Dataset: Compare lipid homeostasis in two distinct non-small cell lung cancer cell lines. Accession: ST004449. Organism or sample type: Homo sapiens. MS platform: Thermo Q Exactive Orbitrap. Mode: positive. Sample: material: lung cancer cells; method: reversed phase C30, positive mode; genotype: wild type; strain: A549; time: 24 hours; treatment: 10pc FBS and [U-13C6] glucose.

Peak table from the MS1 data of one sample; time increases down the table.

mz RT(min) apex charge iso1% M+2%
226.180 9.25 2.2e5 - - -
762.673 9.27 4.5e5 1 53 15
433.391 9.27 2.0e5 1 12 -
718.618 9.29 2.5e5 - - -
717.615 9.32 5.2e5 - - -
432.388 10.30 1.1e6 1 15 -
430.364 10.31 3.7e5 - - -
417.368 10.32 2.7e5 - - -
244.191 10.35 2.5e5 - - -
228.196 10.62 4.5e5 - - -
408.310 10.94 3.7e5 - - -
363.253 10.95 2.0e5 - - -
541.335 11.22 2.6e5 - - -
702.648 11.60 2.0e5 - - -
702.648 11.71 2.3e5 - - -
450.357 11.81 7.4e5 1 29 -
422.326 11.81 6.7e5 - - -
413.266 11.82 3.1e5 1 34 -
702.648 11.90 2.7e5 - - -
279.159 11.96 3.8e5 1 21 -
702.648 11.99 2.9e5 - - -
402.357 12.04 1.3e6 - - -
372.319 12.06 1.0e6 1 14 -
431.393 12.11 1.9e5 - - -
259.190 12.18 4.3e5 - - -
393.298 12.21 5.0e5 1 26 -
403.361 12.21 3.3e5 - - -
430.389 12.24 7.6e5 - - -
763.675 12.24 8.7e5 - - -
698.649 12.24 3.8e5 - - -
719.621 12.28 3.1e5 - - -
625.588 12.32 4.0e5 - - -
382.301 12.38 6.9e5 - - -
764.678 12.38 2.8e5 - - -
443.268 12.39 3.6e5 1 24 -
397.271 12.41 4.7e5 1 29 -
359.315 12.44 5.6e5 1 21 -
341.305 12.45 3.9e5 1 23 -
811.703 12.51 1.3e6 - - -
813.710 12.51 2.5e5 - - -
